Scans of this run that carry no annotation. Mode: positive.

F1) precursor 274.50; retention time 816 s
1. peak 106.0868 2
2. peak 121.0265 4
3. peak 149.0228 100
4. peak 150.0250 11
5. peak 173.0510 3
6. peak 201.0463 49
7. peak 202.0456 7
8. peak 205.0863 7
9. peak 228.1999 2
10. peak 234.1818 2
11. peak 239.1474 2
12. peak 250.1809 6
13. peak 251.1843 5
14. peak 256.3013 3
15. peak 260.2234 3
16. peak 266.1505 19
17. peak 268.1871 3
18. peak 270.2771 4

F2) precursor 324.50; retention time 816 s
1. peak 67.0515 5
2. peak 85.0264 21
3. peak 112.8932 15
4. peak 114.8909 9
5. peak 133.0890 7
6. peak 147.0766 6
7. peak 152.0639 6
8. peak 168.0883 8
9. peak 172.1349 6
10. peak 183.1741 5
11. peak 197.9362 6
12. peak 201.0472 8
13. peak 240.2305 100
14. peak 241.2340 23
15. peak 243.1102 5
16. peak 260.0470 14
17. peak 261.0532 13
18. peak 263.0473 7
19. peak 271.1868 10
20. peak 279.0890 8
21. peak 281.1904 5
22. peak 300.1788 5
23. peak 307.1431 7
24. peak 311.1556 7
25. peak 315.1353 6
26. peak 318.2804 16
27. peak 319.1423 7
28. peak 320.2974 9

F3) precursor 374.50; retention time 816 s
1. peak 73.0469 17
2. peak 112.8962 31
3. peak 129.0559 18
4. peak 135.0799 16
5. peak 147.0686 17
6. peak 149.0241 100
7. peak 150.0284 34
8. peak 157.0946 19
9. peak 177.1080 22
10. peak 179.1104 28
11. peak 247.1583 19
12. peak 259.1640 26
13. peak 267.0013 33
14. peak 268.9894 20
15. peak 335.1211 22
16. peak 341.0988 40
17. peak 351.2054 27
18. peak 352.2373 24
19. peak 353.2410 28
20. peak 354.2379 31
21. peak 355.0739 43
22. peak 355.2621 23
23. peak 356.2558 22
24. peak 357.2833 40
25. peak 365.1740 24
26. peak 367.1993 42
27. peak 369.2057 25
28. peak 371.1013 37

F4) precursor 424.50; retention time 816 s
1. peak 112.8938 17
2. peak 135.0799 32
3. peak 145.1039 23
4. peak 179.1065 74
5. peak 180.1074 17
6. peak 221.0804 23
7. peak 223.1333 53
8. peak 229.1929 20
9. peak 255.2034 21
10. peak 295.0901 24
11. peak 309.2590 56
12. peak 319.2475 26
13. peak 321.2609 27
14. peak 341.2866 19
15. peak 355.2612 30
16. peak 399.2468 22
17. peak 401.1366 26
18. peak 402.3426 19
19. peak 407.2379 17
20. peak 409.1762 40
21. peak 411.2406 19
22. peak 413.2298 21
23. peak 414.2999 100
24. peak 415.1478 31
25. peak 415.2977 49
26. peak 416.3136 25
27. peak 419.2371 26
28. peak 422.2504 25

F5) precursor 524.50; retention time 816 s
1. peak 147.0641 19
2. peak 221.0821 14
3. peak 223.1318 12
4. peak 250.1769 12
5. peak 279.0934 13
6. peak 281.0501 100
7. peak 282.0505 35
8. peak 283.0471 11
9. peak 301.0714 15
10. peak 305.2462 12
11. peak 326.9681 14
12. peak 341.0132 15
13. peak 358.2800 13
14. peak 414.3016 24
15. peak 415.0394 29
16. peak 432.3096 14
17. peak 483.3524 13
18. peak 493.2725 15
19. peak 502.2430 12
20. peak 503.1034 33
21. peak 508.2985 11
22. peak 512.2713 14
23. peak 513.2753 13
24. peak 515.2657 12
25. peak 519.1408 32
26. peak 519.3054 13
27. peak 521.3024 60
28. peak 522.3127 16

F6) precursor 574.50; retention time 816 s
1. peak 313.2604 7
2. peak 321.2598 12
3. peak 339.2675 8
4. peak 340.2754 8
5. peak 341.1200 9
6. peak 355.2682 25
7. peak 356.2717 13
8. peak 357.2799 100
9. peak 358.2826 25
10. peak 373.2760 25
11. peak 374.2824 10
12. peak 375.2884 23
13. peak 379.2521 10
14. peak 452.1398 9
15. peak 464.1800 20
16. peak 464.2924 10
17. peak 470.2705 7
18. peak 505.2131 8
19. peak 511.2088 9
20. peak 533.3112 28
21. peak 549.3075 9
22. peak 551.3199 15
23. peak 552.3541 8
24. peak 553.3317 10
25. peak 559.2731 8
26. peak 561.2870 9
27. peak 565.2286 13
28. peak 569.3187 24

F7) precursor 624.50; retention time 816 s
1. peak 221.0864 10
2. peak 299.1392 11
3. peak 355.0712 32
4. peak 356.0703 11
5. peak 397.0878 16
6. peak 415.3253 10
7. peak 416.3155 18
8. peak 417.3145 7
9. peak 434.3272 7
10. peak 592.3565 9
11. peak 603.2037 13
12. peak 605.2692 57
13. peak 606.1973 7
14. peak 606.2743 16
15. peak 607.2887 100
16. peak 608.2890 27
17. peak 609.2939 21
18. peak 610.1862 44
19. peak 610.3479 9
20. peak 611.1797 18
21. peak 611.2595 7
22. peak 612.1863 21
23. peak 613.1996 7
24. peak 613.3890 7
25. peak 614.2109 10
26. peak 618.1603 13
27. peak 620.3793 7
28. peak 621.2676 7

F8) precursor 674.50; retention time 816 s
1. peak 423.3249 21
2. peak 429.0891 38
3. peak 430.0935 24
4. peak 480.3052 21
5. peak 489.2849 22
6. peak 619.1609 22
7. peak 645.2653 32
8. peak 651.1861 25
9. peak 651.3474 100
10. peak 652.3427 23
11. peak 653.3330 33
12. peak 655.2623 27
13. peak 656.3602 26
14. peak 657.2335 83
15. peak 657.3599 31
16. peak 658.2329 26
17. peak 660.3334 24
18. peak 660.4287 65
19. peak 661.4231 48
20. peak 663.3932 25
21. peak 665.3220 71
22. peak 666.3420 58
23. peak 667.3264 46
24. peak 668.4023 22
25. peak 669.2204 22
26. peak 671.2225 50
27. peak 671.3514 35
28. peak 672.4324 31

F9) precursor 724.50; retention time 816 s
1. peak 120.0793 40
2. peak 136.0736 23
3. peak 159.0909 22
4. peak 668.3452 24
5. peak 674.2861 31
6. peak 675.2972 66
7. peak 676.2997 26
8. peak 701.3756 22
9. peak 701.4665 29
10. peak 702.3221 25
11. peak 702.3975 29
12. peak 703.1950 38
13. peak 703.2369 41
14. peak 704.1946 29
15. peak 705.3207 25
16. peak 705.4676 24
17. peak 706.1395 28
18. peak 707.3524 28
19. peak 709.4087 48
20. peak 710.3504 33
21. peak 711.3455 64
22. peak 713.3424 50
23. peak 714.3759 27
24. peak 715.2887 100
25. peak 716.2925 25
26. peak 718.3387 25
27. peak 721.3250 48
28. peak 722.3362 46

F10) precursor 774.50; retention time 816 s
1. peak 86.0948 52
2. peak 120.0791 72
3. peak 129.1017 65
4. peak 130.0603 32
5. peak 136.0750 30
6. peak 159.0909 64
7. peak 282.1349 33
8. peak 473.2340 40
9. peak 725.3852 31
10. peak 739.4241 34
11. peak 751.5223 34
12. peak 752.6171 34
13. peak 757.3756 37
14. peak 758.2075 41
15. peak 759.2283 100
16. peak 760.4084 79
17. peak 761.3187 41
18. peak 761.4742 42
19. peak 762.9086 50
20. peak 763.0676 69
21. peak 763.3981 66
22. peak 764.2569 32
23. peak 764.3878 36
24. peak 767.4021 30
25. peak 769.4508 31

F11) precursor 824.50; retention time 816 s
1. peak 70.0664 25
2. peak 86.0972 47
3. peak 120.0814 100
4. peak 129.1024 39
5. peak 136.0766 37
6. peak 159.0928 54
7. peak 416.2173 37
8. peak 762.9123 26
9. peak 763.3979 33
10. peak 804.2764 40
11. peak 805.8755 25
12. peak 806.5334 38
13. peak 806.8386 24
14. peak 807.8001 44
15. peak 807.9451 36
16. peak 808.0859 24
17. peak 808.8685 29
18. peak 809.3486 43
19. peak 810.3157 29
20. peak 811.4260 33
21. peak 813.0016 29
22. peak 813.9880 24
23. peak 818.4192 35
24. peak 820.1670 27
25. peak 820.4462 25
26. peak 821.7180 40

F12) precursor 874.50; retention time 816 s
1. peak 86.0972 42
2. peak 120.0809 100
3. peak 129.1027 57
4. peak 136.0770 37
5. peak 159.0935 50
6. peak 288.1586 35
7. peak 416.2166 82
8. peak 854.4410 46
9. peak 855.1933 35
10. peak 855.4280 57
11. peak 855.5284 68
12. peak 856.1690 43
13. peak 856.5388 55
14. peak 856.7689 43
15. peak 856.8797 48
16. peak 857.0743 43
17. peak 857.4441 44
18. peak 859.3987 36
19. peak 864.2367 35
20. peak 864.5062 47
21. peak 866.4907 41

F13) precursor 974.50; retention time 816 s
1. peak 120.0818 38
2. peak 288.1534 75
3. peak 366.1473 37
4. peak 416.2154 100
5. peak 702.3484 42
6. peak 965.8964 34
7. peak 968.5255 34
8. peak 969.9581 37
9. peak 970.2687 44
10. peak 970.6115 34
11. peak 971.8599 36
12. peak 972.0551 40

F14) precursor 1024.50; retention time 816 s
1. peak 416.2134 90
2. peak 702.3533 52
3. peak 1002.0637 56
4. peak 1002.5179 60
5. peak 1004.2938 54
6. peak 1004.5099 55
7. peak 1005.0913 72
8. peak 1005.2497 61
9. peak 1006.0392 49
10. peak 1006.6002 84
11. peak 1006.7417 68
12. peak 1007.5131 69
13. peak 1007.6946 50
14. peak 1008.2705 67
15. peak 1009.1321 100
16. peak 1009.5074 97
17. peak 1009.6165 58
18. peak 1010.5139 53
19. peak 1011.1631 87
20. peak 1011.2946 50
21. peak 1011.9968 51
22. peak 1012.7689 76
23. peak 1013.0245 69
24. peak 1013.5002 71
25. peak 1014.0901 76
26. peak 1014.2751 58
27. peak 1014.5649 61
28. peak 1016.0596 50

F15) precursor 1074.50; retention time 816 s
1. peak 288.1552 88
2. peak 366.1367 91
3. peak 1047.8577 84
4. peak 1050.1837 79
5. peak 1053.0457 71
6. peak 1053.3112 82
7. peak 1056.5653 100
8. peak 1065.3656 71
9. peak 1066.1477 87

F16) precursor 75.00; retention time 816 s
1. peak 51.0238 4
2. peak 52.0233 4
3. peak 53.0030 17
4. peak 53.0390 10
5. peak 54.0351 2
6. peak 55.0521 4
7. peak 56.0477 6
8. peak 59.0498 100
9. peak 60.0516 6
10. peak 60.0812 10
11. peak 61.0387 16
12. peak 65.0399 7
13. peak 69.0469 24
14. peak 70.0649 2
15. peak 72.0441 3
16. peak 73.0521 11

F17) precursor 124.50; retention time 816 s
1. peak 56.0473 9
2. peak 58.0644 55
3. peak 59.0485 33
4. peak 59.0720 13
5. peak 60.0499 8
6. peak 65.0384 25
7. peak 70.0639 8
8. peak 72.0800 15
9. peak 73.0646 12
10. peak 77.0374 10
11. peak 79.0546 16
12. peak 83.0835 7
13. peak 91.0530 15
14. peak 92.0520 7
15. peak 93.0636 7
16. peak 100.0727 7
17. peak 106.0635 7
18. peak 108.0694 7
19. peak 109.0093 10
20. peak 109.0709 10
21. peak 110.0604 8
22. peak 114.0891 10
23. peak 118.0855 100
24. peak 119.0879 12
25. peak 120.0666 13
26. peak 121.0293 18
27. peak 121.0716 18
28. peak 122.0975 17

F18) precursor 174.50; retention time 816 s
1. peak 73.0637 35
2. peak 77.0370 29
3. peak 79.0519 26
4. peak 81.0698 34
5. peak 84.9583 41
6. peak 91.0518 34
7. peak 93.0611 31
8. peak 95.0831 30
9. peak 105.0671 44
10. peak 115.0518 35
11. peak 117.0675 31
12. peak 119.0843 25
13. peak 121.0982 35
14. peak 133.0623 40
15. peak 133.1018 31
16. peak 135.0439 81
17. peak 135.1115 26
18. peak 145.0886 26
19. peak 149.0214 100
20. peak 149.1176 33
21. peak 150.0259 41
22. peak 151.1011 26
23. peak 158.0928 33
24. peak 159.0619 33
25. peak 161.0953 47
26. peak 163.0370 25
27. peak 170.0967 25
28. peak 171.1391 29

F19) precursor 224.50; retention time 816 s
1. peak 55.0544 23
2. peak 67.0539 28
3. peak 69.0697 12
4. peak 81.0696 34
5. peak 83.0846 22
6. peak 93.0692 12
7. peak 95.0846 59
8. peak 97.0994 16
9. peak 109.0995 34
10. peak 119.0838 16
11. peak 121.1001 10
12. peak 123.1161 13
13. peak 133.0995 25
14. peak 135.1145 13
15. peak 137.0939 13
16. peak 147.1159 16
17. peak 149.0220 17
18. peak 151.1462 20
19. peak 159.0630 10
20. peak 175.1467 100
21. peak 176.1507 23
22. peak 193.1576 83
23. peak 194.1597 14
24. peak 205.1580 33
25. peak 211.1680 54
26. peak 212.1678 10
27. peak 219.1747 11
28. peak 220.1799 11

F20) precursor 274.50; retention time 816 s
1. peak 57.0687 2
2. peak 121.0273 5
3. peak 129.0693 3
4. peak 133.0847 2
5. peak 149.0221 100
6. peak 149.1315 3
7. peak 150.0263 13
8. peak 161.0973 4
9. peak 171.0332 3
10. peak 173.0517 8
11. peak 183.0354 2
12. peak 201.0465 70
13. peak 202.0482 10
14. peak 205.0817 8
15. peak 234.1836 3
16. peak 239.1494 2
17. peak 250.1767 11
18. peak 251.1840 4
19. peak 266.1487 27
20. peak 267.1520 3
21. peak 268.1787 6
22. peak 270.2727 3

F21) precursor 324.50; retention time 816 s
1. peak 85.0282 13
2. peak 112.8940 11
3. peak 133.0936 12
4. peak 199.1693 7
5. peak 227.1337 8
6. peak 240.2311 100
7. peak 241.2351 14
8. peak 260.0478 10
9. peak 261.0508 14
10. peak 263.0516 7
11. peak 267.1876 5
12. peak 271.1871 16
13. peak 279.0981 6
14. peak 285.1822 6
15. peak 293.2033 6
16. peak 295.2219 5
17. peak 297.1573 6
18. peak 305.2217 9
19. peak 309.2035 10
20. peak 311.1258 7
21. peak 313.2478 10
22. peak 314.2494 9
23. peak 317.0523 10
24. peak 317.1125 11
25. peak 318.2819 14
26. peak 319.2758 8
27. peak 320.2889 5
28. peak 321.1343 7

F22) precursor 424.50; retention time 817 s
1. peak 112.8965 21
2. peak 133.0892 20
3. peak 135.0799 25
4. peak 179.1076 45
5. peak 199.1477 20
6. peak 207.0300 23
7. peak 221.0840 18
8. peak 222.0876 19
9. peak 223.1348 44
10. peak 309.2549 23
11. peak 323.2726 21
12. peak 339.2676 21
13. peak 341.0254 17
14. peak 355.2595 30
15. peak 356.2659 22
16. peak 407.3224 18
17. peak 409.1797 21
18. peak 409.3600 25
19. peak 410.1232 18
20. peak 411.2258 21
21. peak 412.3056 25
22. peak 413.1489 24
23. peak 414.2986 100
24. peak 415.3093 42
25. peak 416.2375 20
26. peak 416.3194 53
27. peak 421.2208 22
28. peak 422.2618 21

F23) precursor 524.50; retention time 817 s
1. peak 147.0643 18
2. peak 221.0832 19
3. peak 223.1314 21
4. peak 250.1813 14
5. peak 267.1570 15
6. peak 281.0517 100
7. peak 282.0548 22
8. peak 283.0518 17
9. peak 299.0602 16
10. peak 321.2421 15
11. peak 326.9637 18
12. peak 414.2926 31
13. peak 415.0443 19
14. peak 415.3024 15
15. peak 416.0334 14
16. peak 432.3132 19
17. peak 500.3736 15
18. peak 503.1136 29
19. peak 504.1097 16
20. peak 505.1016 14
21. peak 505.3288 19
22. peak 506.3475 14
23. peak 507.3289 13
24. peak 512.2595 14
25. peak 515.2625 14
26. peak 519.1389 31
27. peak 521.3082 46
28. peak 522.3068 19

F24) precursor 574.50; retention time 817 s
1. peak 339.2685 17
2. peak 355.2679 37
3. peak 357.2811 100
4. peak 358.2801 44
5. peak 359.1245 11
6. peak 373.2733 27
7. peak 374.2801 11
8. peak 375.2863 22
9. peak 415.2837 13
10. peak 464.1835 19
11. peak 464.2872 14
12. peak 470.2676 11
13. peak 529.2157 14
14. peak 530.2080 12
15. peak 533.3132 21
16. peak 551.3246 23
17. peak 552.3306 14
18. peak 553.3320 9
19. peak 555.2934 15
20. peak 557.3950 10
21. peak 559.2847 18
22. peak 565.2364 19
23. peak 565.3220 9
24. peak 567.3088 24
25. peak 568.2339 10
26. peak 568.3219 10
27. peak 569.3209 26
28. peak 572.2109 11

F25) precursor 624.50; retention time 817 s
1. peak 221.0849 16
2. peak 281.0518 15
3. peak 299.1407 13
4. peak 355.0714 53
5. peak 356.0767 15
6. peak 397.0768 12
7. peak 401.3427 12
8. peak 415.3199 14
9. peak 416.3228 35
10. peak 417.3240 14
11. peak 434.3295 10
12. peak 602.2247 9
13. peak 603.1863 10
14. peak 605.2758 49
15. peak 606.2029 9
16. peak 606.2689 14
17. peak 607.2868 100
18. peak 608.2943 24
19. peak 608.3933 9
20. peak 610.1908 71
21. peak 611.1850 65
22. peak 612.1869 17
23. peak 613.1857 19
24. peak 613.3059 13
25. peak 615.3212 9
26. peak 617.2585 17
27. peak 618.1575 16
28. peak 619.1490 9

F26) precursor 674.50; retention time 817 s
1. peak 221.0848 33
2. peak 353.1144 34
3. peak 429.0894 52
4. peak 429.1488 33
5. peak 430.0948 40
6. peak 640.1415 30
7. peak 651.3431 69
8. peak 652.3682 52
9. peak 653.2272 44
10. peak 653.3702 37
11. peak 654.3489 29
12. peak 655.2565 34
13. peak 656.3874 47
14. peak 657.2432 40
15. peak 657.3519 59
16. peak 658.4122 34
17. peak 660.4398 100
18. peak 661.3521 66
19. peak 661.4337 58
20. peak 663.3124 46
21. peak 663.3868 30
22. peak 665.1779 30
23. peak 665.2544 31
24. peak 665.3478 53
25. peak 666.3248 61
26. peak 669.2739 36
27. peak 671.3039 32
28. peak 672.4282 31

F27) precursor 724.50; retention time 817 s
1. peak 120.0796 79
2. peak 159.0898 51
3. peak 499.1068 55
4. peak 675.3119 100
5. peak 691.3494 37
6. peak 702.1696 90
7. peak 703.1827 56
8. peak 704.2187 42
9. peak 704.3643 70
10. peak 706.3947 46
11. peak 707.7916 42
12. peak 709.2832 37
13. peak 709.3915 77
14. peak 710.3534 70
15. peak 710.5499 42
16. peak 711.3520 72
17. peak 712.3376 42
18. peak 712.4062 56
19. peak 713.3156 51
20. peak 713.3970 37
21. peak 715.2891 98
22. peak 715.3560 54
23. peak 716.3032 79
24. peak 717.3641 63
25. peak 719.2358 54
26. peak 720.3388 37
27. peak 721.2310 58
28. peak 721.3547 44

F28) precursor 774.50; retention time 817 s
1. peak 86.0965 58
2. peak 120.0816 84
3. peak 129.1043 52
4. peak 159.0910 78
5. peak 195.0770 50
6. peak 752.3345 38
7. peak 755.2833 47
8. peak 758.2212 61
9. peak 759.2336 81
10. peak 759.3540 72
11. peak 761.4180 39
12. peak 761.9517 54
13. peak 762.9016 86
14. peak 763.0995 46
15. peak 763.2318 52
16. peak 763.3956 100
17. peak 763.9279 41
18. peak 766.3610 48
19. peak 766.4738 42
20. peak 768.5256 48
21. peak 770.4199 46
22. peak 770.8345 63

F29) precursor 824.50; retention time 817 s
1. peak 70.0664 31
2. peak 86.0974 45
3. peak 120.0822 100
4. peak 129.1035 66
5. peak 136.0769 41
6. peak 159.0934 62
7. peak 217.0831 35
8. peak 416.2161 33
9. peak 783.4096 46
10. peak 793.4373 32
11. peak 804.4637 41
12. peak 805.6251 43
13. peak 808.1127 37
14. peak 808.6931 33
15. peak 809.3544 51
16. peak 809.4919 34
17. peak 811.4229 43
18. peak 812.5146 34
19. peak 813.4044 30
20. peak 814.7859 30
21. peak 815.4175 40
22. peak 816.4264 31
23. peak 817.4158 39
24. peak 821.4427 47

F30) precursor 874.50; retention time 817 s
1. peak 86.0951 75
2. peak 120.0801 100
3. peak 129.1014 52
4. peak 136.0775 51
5. peak 159.0918 67
6. peak 416.2193 74
7. peak 702.3271 53
8. peak 853.4277 49
9. peak 854.4723 59
10. peak 855.5560 66
11. peak 858.0586 87
12. peak 859.4557 81
13. peak 860.1739 64
14. peak 860.5383 57
15. peak 861.4387 56
16. peak 863.7379 56
17. peak 867.6898 48
18. peak 868.4210 70

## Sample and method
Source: Homo sapiens
Mass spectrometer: TripleTOF 5600+
Sample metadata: method: SWATH positive mode; clinical group: NASH with hepatocellular carcinoma; material: serum
Dataset: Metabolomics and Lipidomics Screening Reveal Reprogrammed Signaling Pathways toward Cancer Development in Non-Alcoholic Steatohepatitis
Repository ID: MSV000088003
